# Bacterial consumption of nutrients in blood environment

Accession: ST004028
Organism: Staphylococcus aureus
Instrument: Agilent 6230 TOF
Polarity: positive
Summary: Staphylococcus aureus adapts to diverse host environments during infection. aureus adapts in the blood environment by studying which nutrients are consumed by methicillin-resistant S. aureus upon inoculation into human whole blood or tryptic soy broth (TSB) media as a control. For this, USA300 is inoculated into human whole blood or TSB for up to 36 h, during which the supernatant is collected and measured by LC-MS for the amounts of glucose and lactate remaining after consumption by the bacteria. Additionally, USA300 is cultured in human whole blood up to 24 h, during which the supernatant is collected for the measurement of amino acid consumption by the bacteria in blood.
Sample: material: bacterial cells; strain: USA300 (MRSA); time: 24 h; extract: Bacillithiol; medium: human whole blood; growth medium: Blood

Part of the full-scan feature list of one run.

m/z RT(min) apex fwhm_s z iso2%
350.330 4.17 2.5e4 172 - -
133.134 4.17 2.5e4 38 - -
458.377 4.17 1.0e4 12 - -
279.158 4.17 9.4e3 46 - -
240.229 4.17 7.9e3 8 - -
137.056 4.19 9.5e3 7 - -
149.125 4.19 7.9e3 79 - -
218.151 4.21 9.5e3 9 - -
128.107 4.22 1.8e4 125 - -
140.031 4.22 9.4e3 39 - -
434.325 4.22 7.8e3 7 - -
369.267 4.24 1.2e4 15 - -
296.144 4.24 1.1e4 118 - -
497.266 4.24 8.2e3 18 - -
719.085 4.24 7.7e3 50 - -
399.249 4.26 1.3e4 69 - -
182.121 4.26 1.2e4 27 - -
280.144 4.26 1.0e4 22 - -
620.409 4.27 1.5e4 10 1 -
399.311 4.29 5.2e4 150 - -
491.000 4.29 1.3e4 65 - -
430.247 4.31 1.2e4 152 - -
468.393 4.31 1.1e4 210 - -
454.367 4.31 9.2e3 14 - -
393.249 4.32 1.4e4 8 - -
423.232 4.34 8.2e3 61 - -
182.191 4.34 8.1e3 79 - -
464.358 4.34 7.8e3 10 - -
371.041 4.36 5.0e4 71 1 -
172.188 4.36 2.8e4 148 - -
185.160 4.36 1.8e4 70 - -
183.164 4.37 5.2e4 69 - -
189.206 4.37 1.1e4 125 - -
218.148 4.37 9.0e3 6 - -
539.368 4.37 8.4e3 9 - -
87.055 4.39 3.8e4 95 - -
151.091 4.39 3.4e4 24 - -
305.167 4.39 2.1e4 82 - -
241.225 4.39 1.8e4 55 - -
240.231 4.39 8.6e3 26 - -
69.045 4.41 3.1e4 93 - -
784.582 4.41 3.0e4 38 1 -
245.098 4.42 1.4e4 10 - -
804.553 4.42 1.4e4 32 - -
273.173 4.42 1.3e4 79 - -
136.119 4.42 1.0e4 74 - -
228.198 4.42 9.0e3 8 - -
318.218 4.42 7.9e3 8 - -
57.020 4.44 3.9e4 188 - -
267.083 4.44 3.0e4 7 - -
295.291 4.44 2.0e4 45 - -
283.056 4.44 1.7e4 7 - -
450.358 4.44 1.5e4 23 - -
369.247 4.44 1.4e4 7 - -
553.153 4.44 8.7e3 58 - -
214.255 4.44 8.1e3 50 - -
925.398 4.44 8.0e3 219 - -
298.103 4.46 1.1e4 15 - -
190.062 4.47 9.5e3 7 - -
540.445 4.47 8.2e3 144 - -
511.173 4.47 7.8e3 9 - -
57.069 4.49 1.7e4 151 - -
541.243 4.51 1.2e4 162 - -
191.054 4.51 1.1e4 8 - -
293.173 4.51 1.0e4 90 - -
416.302 4.51 7.7e3 14 - -
541.250 4.52 1.3e4 8 - -
540.214 4.52 1.3e4 125 - -
585.273 4.52 1.2e4 209 - -
572.154 4.52 1.0e4 15 - -
525.292 4.52 9.8e3 12 - -
542.224 4.52 7.8e3 69 - -
429.328 4.54 1.9e4 15 - -
369.264 4.54 1.4e4 28 - -
149.051 4.54 1.2e4 10 - -
229.144 4.54 1.1e4 86 - -
393.024 4.54 9.4e3 61 - -
142.949 4.56 8.9e3 86 - -
393.251 4.57 2.2e4 9 - -
526.434 4.59 2.6e4 197 1 -
394.251 4.59 1.5e4 182 - -
271.104 4.59 1.3e4 5 - -
408.334 4.59 1.2e4 15 - -
114.086 4.59 1.0e4 13 - -
528.414 4.59 9.1e3 143 - -
491.306 4.59 9.0e3 9 - -
123.015 4.59 8.1e3 74 - -
453.350 4.61 3.5e4 10 - -
749.297 4.61 1.2e4 285 - -
781.553 4.61 1.1e4 70 - -
371.277 4.61 8.5e3 63 - -
365.177 4.61 7.9e3 14 - -
142.102 4.62 1.2e4 65 - -
210.118 4.62 1.1e4 9 - -
356.292 4.62 9.6e3 82 - -
497.276 4.62 9.1e3 27 - -
430.324 4.62 8.5e3 34 - -
272.260 4.64 2.4e4 16 - -
485.277 4.64 1.2e4 13 - -
177.055 4.64 1.2e4 8 - -
247.133 4.64 9.1e3 16 - -
556.281 4.64 8.9e3 76 - -
186.060 4.66 2.9e4 71 - -
497.273 4.66 8.8e3 12 - -
796.531 4.66 8.2e3 29 - -
296.149 4.66 7.7e3 13 - -
81.988 4.69 3.1e4 93 - -
108.042 4.69 1.7e4 81 - -
120.092 4.71 3.8e4 6 - -
90.091 4.71 1.9e4 113 - -
514.141 4.71 1.2e4 46 - -
114.082 4.71 1.1e4 11 - -
165.109 4.71 1.0e4 37 - -
158.103 4.72 7.9e3 53 - -
103.088 4.74 9.4e3 39 - -
155.054 4.76 2.9e4 98 - -
141.136 4.76 7.9e3 103 - -
780.553 4.77 2.2e4 62 - -
413.308 4.77 1.2e4 8 - -
356.288 4.77 9.3e3 5 - -
445.358 4.77 8.1e3 22 - -
88.022 4.79 4.2e4 17 - -
485.268 4.79 1.4e4 86 - -
712.393 4.79 9.6e3 257 - -
111.065 4.81 3.9e4 81 - -
616.181 4.81 3.4e4 8 1 -
309.138 4.81 2.2e4 12 - -
662.223 4.81 2.0e4 8 1 -
429.323 4.81 1.8e4 17 - -
238.042 4.81 1.6e4 12 - -
674.216 4.81 1.5e4 5 - -
464.349 4.81 1.3e4 66 - -
114.078 4.81 1.2e4 33 - -
193.086 4.81 1.2e4 4 - -
407.340 4.81 1.1e4 81 - -
1024.351 4.81 7.8e3 5 - -
781.257 4.82 2.1e4 8 1 -
684.171 4.82 1.8e4 9 1 -
657.206 4.82 1.7e4 8 1 -
326.153 4.82 1.6e4 11 - -
676.235 4.82 1.6e4 8 - -
884.272 4.82 1.3e4 9 1 -
883.277 4.82 1.3e4 12 - -
467.121 4.82 8.6e3 8 - -
574.460 4.82 8.4e3 25 - -
168.117 4.84 1.6e4 16 - -
425.216 4.84 7.9e3 49 - -
78.091 4.86 3.4e4 112 - -
178.127 4.86 3.3e4 84 - -
92.071 4.86 1.5e4 127 - -
435.207 4.86 1.5e4 214 - -
341.264 4.86 1.3e4 88 - -
165.104 4.86 1.0e4 11 - -
169.095 4.87 1.1e4 75 - -
322.198 4.87 1.1e4 48 - -
148.122 4.87 1.0e4 8 - -
556.431 4.87 8.2e3 32 - -
355.132 4.87 7.9e3 10 - -
280.169 4.87 7.7e3 8 - -
140.077 4.89 4.9e4 83 - -
82.034 4.89 4.3e4 83 - -
215.129 4.89 2.2e4 55 - -
151.101 4.89 8.2e3 8 - -
419.161 4.91 1.2e4 8 - -
295.206 4.91 1.1e4 28 - -
489.214 4.92 3.8e4 177 - -
355.285 4.92 3.4e4 114 1 -
605.146 4.92 9.6e3 15 - -
568.189 4.92 8.6e3 11 - -
314.234 4.92 8.0e3 18 - -
440.234 4.94 2.7e4 27 - -
131.962 4.94 1.4e4 78 - -
575.474 4.94 1.3e4 34 - -
441.232 4.94 1.1e4 8 - -
235.143 4.94 8.0e3 23 - -
352.247 4.94 7.8e3 11 - -
559.521 4.96 4.6e4 70 - -
197.121 4.96 2.9e4 84 - -
211.111 4.96 1.5e4 13 - -
168.111 4.96 1.5e4 7 - -
541.242 4.96 1.0e4 8 - -
369.274 4.96 9.9e3 7 - -
722.504 4.96 8.9e3 132 - -
361.050 4.96 8.1e3 26 - -
554.378 4.97 2.2e4 72 - -
181.106 4.97 2.1e4 98 - -
132.002 4.97 1.9e4 49 - -
108.079 4.97 1.4e4 115 - -
210.112 4.97 1.4e4 4 - -
250.181 4.97 1.4e4 73 - -
474.112 4.97 1.2e4 145 - -
149.020 4.97 8.8e3 34 - -
416.308 4.97 8.6e3 42 - -
527.424 4.97 8.3e3 9 - -
356.152 4.97 7.9e3 10 - -
232.085 4.99 2.7e4 13 - -
90.976 4.99 2.7e4 49 - -
587.551 4.99 1.4e4 84 - -
478.325 4.99 1.1e4 18 - -
505.189 4.99 8.3e3 124 - -
293.165 4.99 8.1e3 18 - -
325.096 5.01 2.4e4 8 - -
341.069 5.01 1.3e4 8 - -
385.167 5.01 1.0e4 46 - -
458.374 5.01 1.0e4 27 - -
125.066 5.01 9.8e3 56 - -
421.241 5.01 9.8e3 106 - -
369.266 5.01 9.6e3 13 - -
419.042 5.01 9.0e3 173 - -
454.388 5.01 9.0e3 7 - -
339.207 5.01 7.8e3 14 - -
428.377 5.02 5.2e4 7 - -
215.125 5.02 2.3e4 9 - -
225.141 5.02 2.3e4 11 - -
358.985 5.02 2.3e4 179 - -
212.144 5.02 2.2e4 36 - -
368.429 5.02 2.0e4 12 1 -
364.071 5.02 1.0e4 38 - -
418.048 5.02 9.9e3 180 - -
475.106 5.02 9.3e3 180 - -
688.456 5.02 8.9e3 8 - -
202.065 5.02 8.8e3 10 - -
146.981 5.04 3.4e4 94 - -
452.382 5.04 1.2e4 10 - -
161.034 5.04 1.1e4 18 - -
287.103 5.04 1.1e4 16 - -
150.128 5.06 2.6e4 133 - -
204.033 5.06 2.5e4 11 - -
411.052 5.06 1.7e4 14 - -
295.156 5.06 1.4e4 77 - -
405.114 5.06 1.4e4 84 - -
555.373 5.06 1.2e4 59 - -
204.128 5.06 1.2e4 37 - -
441.241 5.06 8.4e3 15 - -
235.146 5.06 7.7e3 21 - -
406.335 5.07 3.3e4 66 - -
560.523 5.07 1.8e4 68 - -
450.358 5.07 1.5e4 6 - -
229.087 5.07 1.4e4 12 - -
136.118 5.07 1.1e4 24 - -
65.019 5.09 4.8e4 92 - -
360.982 5.09 1.4e4 179 - -
449.348 5.09 1.2e4 9 - -
189.063 5.09 1.2e4 30 - -
507.225 5.09 8.9e3 88 - -
619.174 5.09 8.5e3 12 - -
168.113 5.11 1.8e4 6 - -
173.032 5.11 1.7e4 49 - -
399.249 5.11 1.3e4 11 - -
110.062 5.11 1.2e4 113 - -
229.143 5.11 1.2e4 20 - -
130.085 5.11 8.3e3 13 - -
164.090 5.12 3.8e4 96 - -
422.306 5.12 1.6e4 87 1 -
561.236 5.12 1.4e4 196 - -
490.222 5.12 1.1e4 9 - -
98.008 5.12 9.5e3 95 - -
279.158 5.12 8.1e3 12 - -
483.277 5.12 8.0e3 20 - -
80.992 5.14 1.3e4 97 - -
104.105 5.14 1.2e4 109 - -
497.263 5.14 1.1e4 33 - -
541.248 5.14 1.0e4 12 - -
221.099 5.15 2.5e4 16 - -
151.088 5.15 1.1e4 6 - -
366.144 5.15 9.0e3 8 - -
456.076 5.15 7.9e3 80 - -
314.236 5.15 7.7e3 15 - -
307.200 5.17 2.1e4 24 - -
310.196 5.17 1.5e4 12 - -
230.250 5.17 1.0e4 9 - -
476.330 5.17 9.8e3 20 - -
783.546 5.17 9.8e3 16 - -
255.108 5.17 7.8e3 4 - -
294.211 5.19 4.1e4 204 - -
446.092 5.19 2.6e4 9 - -
380.341 5.19 1.5e4 210 - -
300.290 5.19 1.1e4 13 - -
388.262 5.19 9.3e3 25 - -
194.050 5.19 9.0e3 24 - -
107.048 5.19 8.7e3 35 - -
300.209 5.19 8.6e3 15 - -
174.082 5.19 8.5e3 4 - -
218.153 5.19 7.9e3 8 - -
142.095 5.20 2.0e4 15 - -
328.288 5.22 3.6e4 32 1 -
210.118 5.22 1.1e4 21 - -
184.095 5.22 7.9e3 7 - -
350.329 5.24 2.3e4 34 - -
272.260 5.24 1.7e4 19 - -
527.123 5.24 1.6e4 5 - -
431.240 5.24 1.1e4 14 - -
286.276 5.25 1.9e4 10 - -
549.088 5.25 1.5e4 11 - -
264.156 5.25 9.1e3 5 - -
701.561 5.27 2.6e4 9 - -
680.487 5.27 2.3e4 21 1 -
287.077 5.27 2.0e4 5 - -
328.147 5.27 1.6e4 4 - -
624.370 5.27 1.5e4 8 1 -
339.079 5.27 1.2e4 12 - -
424.364 5.27 1.1e4 19 - -
556.440 5.27 7.7e3 25 - -
116.036 5.29 4.8e4 11 - -
263.144 5.29 4.5e4 10 - -
294.159 5.29 2.7e4 8 - -
333.034 5.29 2.3e4 9 - -
410.193 5.29 2.2e4 12 - -
355.012 5.29 1.5e4 6 - -
370.171 5.29 1.2e4 5 - -
482.100 5.29 1.1e4 9 - -
510.035 5.29 8.1e3 6 - -
176.082 5.30 3.8e4 6 - -
178.011 5.30 2.5e4 11 - -
209.105 5.30 2.3e4 11 - -
360.210 5.30 2.2e4 16 1 -
226.148 5.30 2.2e4 13 - -
172.003 5.30 1.6e4 5 - -
364.109 5.30 1.5e4 6 - -
386.174 5.30 1.4e4 4 - -
418.374 5.30 1.3e4 13 1 -
239.162 5.30 1.2e4 9 - -
447.155 5.30 1.2e4 9 - -
349.182 5.30 8.3e3 10 - -
220.042 5.30 8.3e3 6 - -
654.211 5.32 2.1e4 12 1 -
467.125 5.32 1.5e4 15 - -
212.139 5.32 1.3e4 9 - -
222.106 5.32 1.2e4 6 - -
70.029 5.32 1.2e4 8 - -
228.231 5.32 1.1e4 4 - -
288.290 5.32 8.2e3 19 - -
445.144 5.34 4.7e4 13 - -
426.223 5.34 1.7e4 7 - -
202.217 5.34 1.3e4 7 - -
253.175 5.34 8.3e3 9 - -
263.091 5.35 2.1e4 8 - -
214.256 5.35 1.6e4 11 - -
499.121 5.35 9.1e3 7 - -
366.111 5.35 8.3e3 6 - -
233.116 5.35 8.2e3 7 - -
862.314 5.37 1.1e4 16 1 -
80.046 5.37 1.1e4 7 - -
752.225 5.37 1.1e4 5 - -
380.119 5.37 9.7e3 7 - -
364.227 5.37 9.3e3 10 - -
376.301 5.39 3.9e4 10 1 -
305.199 5.39 3.6e4 13 - -
136.073 5.39 2.9e4 4 - -
165.058 5.39 2.6e4 13 - -
515.268 5.39 2.6e4 4 - -
320.240 5.39 1.7e4 7 - -
455.095 5.39 1.2e4 9 - -
286.109 5.39 1.0e4 5 - -
348.268 5.39 1.0e4 7 - -
392.154 5.39 9.7e3 11 - -
119.016 5.39 9.0e3 5 - -
178.073 5.40 1.6e4 14 - -
576.214 5.40 1.4e4 4 - -
656.141 5.40 1.4e4 7 - -
988.203 5.42 1.2e4 7 - -
653.134 5.44 1.6e4 7 - -
624.343 5.44 1.0e4 458 - -
659.142 5.45 4.3e4 9 1 -
966.221 5.45 2.3e4 6 1 27
322.112 5.45 2.1e4 6 - -
675.117 5.45 8.2e3 8 - -
217.067 5.47 2.5e4 4 - -
297.064 5.47 2.2e4 8 - -
172.119 5.47 2.2e4 6 - -
645.192 5.47 1.8e4 6 - -
681.123 5.47 1.8e4 11 - -
197.128 5.47 1.7e4 5 - -
664.464 5.47 1.5e4 7 - -
205.091 5.47 1.3e4 4 - -
61.048 5.47 1.2e4 8 - -
364.124 5.47 1.2e4 5 - -
246.131 5.47 8.9e3 4 - -
974.311 5.47 7.7e3 4 - -
294.205 5.49 5.4e4 12 - -
786.603 5.49 5.2e4 7 - -
758.572 5.49 4.5e4 7 1 -
813.683 5.49 4.4e4 8 1 -
87.092 5.49 3.9e4 89 - -
352.060 5.49 3.3e4 14 - -
56.050 5.49 3.0e4 10 - -
675.545 5.49 2.9e4 8 1 -
646.509 5.49 2.7e4 6 1 -
192.161 5.49 2.4e4 8 - -
537.538 5.49 2.2e4 9 1 -
506.364 5.49 2.1e4 8 1 -
492.271 5.49 1.7e4 9 - -
498.248 5.49 1.7e4 7 - -
339.209 5.49 1.6e4 9 - -
533.392 5.49 1.1e4 6 - -
794.558 5.49 9.8e3 5 - -
168.119 5.49 9.7e3 10 - -
220.154 5.49 9.1e3 5 - -
116.062 5.49 8.9e3 5 - -
365.178 5.49 8.7e3 10 - -
